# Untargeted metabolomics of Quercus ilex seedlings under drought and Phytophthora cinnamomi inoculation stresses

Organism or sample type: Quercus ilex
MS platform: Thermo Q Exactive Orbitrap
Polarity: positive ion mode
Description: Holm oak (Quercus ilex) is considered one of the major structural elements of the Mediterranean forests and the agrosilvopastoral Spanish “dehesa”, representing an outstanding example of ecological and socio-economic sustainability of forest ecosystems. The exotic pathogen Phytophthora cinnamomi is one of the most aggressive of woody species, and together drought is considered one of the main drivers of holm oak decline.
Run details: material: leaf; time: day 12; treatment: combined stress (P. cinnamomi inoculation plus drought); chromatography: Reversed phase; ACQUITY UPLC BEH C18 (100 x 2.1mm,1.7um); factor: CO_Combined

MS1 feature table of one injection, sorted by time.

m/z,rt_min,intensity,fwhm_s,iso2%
315.0704,5.10,9.4e6,3,-
501.1357,5.10,8.5e6,3,5
496.1804,5.10,4.8e6,3,-
182.1172,5.10,3.4e6,3,-
479.1535,5.10,3.0e6,3,-
510.2325,5.10,2.7e6,3,-
147.0801,5.10,1.4e6,3,-
249.0429,5.10,3.2e6,3,-
153.0178,5.10,2.9e6,3,-
171.0284,5.10,1.7e6,3,-
153.0906,5.10,1.3e6,4,-
523.1911,5.11,2.2e6,3,-
331.1283,5.11,2.1e6,3,-
387.2006,5.11,1.7e6,7,-
439.1567,5.11,1.7e6,3,-
493.1883,5.11,1.4e6,3,-
263.0884,5.11,3.0e6,3,-
437.2138,5.11,1.4e6,2,-
103.0751,5.11,1.4e6,77,-
191.0910,5.12,8.0e6,3,-
208.1175,5.12,7.5e6,3,-
129.0543,5.12,3.2e6,2,-
258.1330,5.12,2.7e6,2,-
441.1957,5.12,4.0e6,3,-
127.0750,5.12,3.3e6,4,-
131.0700,5.12,2.9e6,3,-
275.0432,5.12,2.8e6,3,-
236.1487,5.12,1.8e6,3,-
403.1565,5.12,1.6e6,2,-
458.2222,5.13,6.9e6,3,-
423.1852,5.13,5.2e6,3,-
225.0752,5.13,3.1e6,3,-
207.0649,5.13,2.6e6,3,-
240.0749,5.13,2.2e6,3,-
335.1329,5.13,1.7e6,3,-
545.1982,5.13,1.7e6,2,-
387.1406,5.14,3.6e6,5,-
129.0543,5.14,3.4e6,3,-
131.0489,5.14,3.0e6,5,-
557.1828,5.14,1.9e6,3,-
401.1587,5.14,3.1e6,3,-
551.1862,5.14,2.0e6,3,-
765.2560,5.14,1.6e6,2,-
419.1692,5.14,1.5e6,3,-
575.2087,5.15,2.5e6,3,-
267.1222,5.15,2.3e6,3,-
570.2534,5.15,1.8e6,3,-
197.0806,5.15,9.8e6,3,-
404.1544,5.15,8.9e6,3,3
369.1174,5.15,7.5e6,3,-
179.0699,5.15,7.2e6,3,-
105.0333,5.15,7.1e6,3,-
404.2271,5.15,2.9e6,3,-
387.1279,5.15,2.0e6,3,-
432.1855,5.15,1.5e6,3,-
151.1115,5.16,9.6e6,3,-
109.1010,5.16,7.6e6,3,-
109.0646,5.16,3.7e6,3,-
355.1720,5.16,1.4e6,5,-
169.1220,5.17,6.5e6,3,-
365.1337,5.17,6.3e6,3,3
163.0750,5.17,4.9e6,5,-
376.2323,5.17,1.8e6,3,-
187.1325,5.17,1.8e6,3,-
371.1670,5.18,3.1e6,3,-
147.0437,5.18,2.4e6,5,-
304.1287,5.18,1.3e6,3,-
437.1410,5.19,5.3e6,3,-
129.0543,5.19,3.1e6,8,-
273.0753,5.19,1.1e7,3,-
307.1284,5.19,3.5e6,2,-
153.0178,5.19,3.3e6,3,-
457.1097,5.19,2.5e6,3,-
491.1621,5.19,1.5e6,3,-
435.1278,5.19,1.3e6,3,-
315.0705,5.20,9.5e6,3,2
531.1464,5.20,6.1e6,2,6
526.1911,5.20,2.8e6,3,-
607.2351,5.20,2.2e6,3,-
219.0987,5.20,8.7e6,2,-
242.1746,5.20,5.1e6,3,-
447.1466,5.20,2.3e6,3,-
417.1725,5.21,1.2e7,3,3
412.2169,5.21,3.4e6,3,-
445.1096,5.21,1.4e6,3,-
411.1983,5.22,1.9e6,3,-
389.2163,5.22,1.3e6,3,-
423.1255,5.22,3.2e6,3,-
570.2537,5.23,8.8e6,2,7
202.1435,5.23,3.0e6,3,-
507.1580,5.23,2.1e6,3,-
224.1253,5.23,1.5e6,3,-
551.1866,5.24,1.5e6,4,-
483.1465,5.24,5.0e6,3,-
639.0946,5.24,5.0e6,3,8
211.0963,5.24,1.4e6,4,-
169.1220,5.25,1.2e7,3,-
353.1565,5.25,4.8e6,3,-
371.1670,5.25,4.4e6,3,-
348.2011,5.25,3.9e6,3,-
477.1935,5.25,1.7e6,6,-
251.1273,5.25,4.7e6,4,-
153.1271,5.25,2.5e6,4,-
197.0807,5.25,1.8e6,3,-
237.1112,5.25,1.5e6,5,-
109.1010,5.26,3.4e6,7,-
612.3005,5.26,3.4e6,2,7
505.2035,5.26,2.9e6,2,-
567.2424,5.26,2.7e6,2,-
317.1378,5.26,2.7e6,3,-
395.1693,5.26,2.1e6,2,-
566.2347,5.26,1.6e6,2,-
489.1570,5.26,1.5e6,3,-
531.2219,5.26,1.3e6,2,-
233.1168,5.26,1.2e6,4,-
319.1115,5.27,1.7e6,3,-
375.1619,5.27,1.4e6,3,-
347.1483,5.27,4.5e6,3,-
182.1900,5.27,2.5e6,3,-
463.1778,5.28,9.8e6,5,4
583.2138,5.28,2.2e6,4,-
275.0909,5.29,1.0e7,3,-
223.0936,5.29,7.3e6,2,-
465.1359,5.29,7.0e6,3,-
215.1275,5.29,1.4e6,3,-
460.1803,5.29,1.4e6,3,-
167.1063,5.29,1.9e6,3,-
475.1202,5.30,1.3e6,3,-
415.2082,5.30,8.0e6,2,4
179.1063,5.30,5.2e6,3,-
317.0286,5.31,1.6e6,3,-
357.1877,5.31,1.5e6,3,-
473.1773,5.32,4.6e6,3,-
451.1951,5.32,2.2e6,3,-
451.0861,5.32,1.9e6,3,-
227.1636,5.32,1.5e6,8,-
406.1488,5.32,5.9e6,3,4
465.1720,5.33,7.2e6,3,-
211.1299,5.33,1.8e6,5,-
331.1532,5.33,1.7e6,3,-
460.2166,5.33,1.4e6,2,-
212.1277,5.33,1.1e7,3,-
195.1013,5.33,4.2e6,3,-
247.1299,5.33,3.6e6,3,-
348.7721,5.33,3.4e6,3,-
209.0805,5.33,3.0e6,4,-
279.0535,5.33,2.6e6,2,-
359.7630,5.33,2.1e6,2,-
505.2031,5.33,1.6e6,2,-
294.0179,5.33,1.4e6,2,-
240.1589,5.33,1.3e6,3,-
457.0368,5.34,4.3e6,5,-
353.1564,5.34,4.1e6,3,-
142.1224,5.34,3.9e6,3,-
129.0543,5.34,3.2e6,5,-
515.2087,5.34,3.2e6,3,-
452.0810,5.34,1.7e6,4,-
181.1219,5.35,3.0e6,3,-
167.1063,5.36,1.1e7,3,-
153.1270,5.36,5.5e6,3,-
355.1720,5.36,3.1e6,4,-
267.1222,5.36,1.8e6,3,-
364.1959,5.36,5.8e6,3,-
267.1562,5.36,5.6e6,3,-
498.4004,5.36,3.1e6,2,-
409.1825,5.36,3.0e6,3,-
605.2193,5.36,2.4e6,3,-
311.1483,5.36,1.8e6,4,-
183.1013,5.36,1.6e6,3,-
139.1114,5.36,1.6e6,3,-
387.2006,5.37,3.7e6,3,-
145.0856,5.37,2.2e6,3,-
470.3693,5.37,1.8e6,3,-
349.1486,5.37,1.3e6,3,-
527.1361,5.37,6.6e6,3,6
522.1808,5.37,2.4e6,3,-
335.1330,5.37,2.3e6,3,-
662.2220,5.38,8.6e6,3,9
543.1486,5.38,2.1e6,3,-
423.1619,5.38,1.8e6,3,-
225.1090,5.38,1.6e6,4,-
189.0879,5.38,1.4e6,2,-
498.2534,5.38,1.3e6,3,-
503.2088,5.39,4.4e6,6,-
383.1304,5.40,1.3e6,3,-
412.2168,5.40,2.5e6,3,-
465.1362,5.40,1.9e6,3,-
417.1723,5.41,5.7e6,3,-
395.1305,5.41,2.1e6,3,-
441.1959,5.41,1.4e6,3,-
327.0730,5.41,1.3e6,3,-
270.2058,5.41,1.1e7,3,-
244.1216,5.41,8.5e6,2,-
309.1007,5.41,6.7e6,3,6
341.1267,5.41,1.9e6,3,16
345.1067,5.41,1.9e6,3,-
159.1165,5.41,1.8e6,3,-
109.0645,5.42,7.4e6,3,-
151.0750,5.42,7.2e6,3,-
109.1009,5.42,7.1e6,5,-
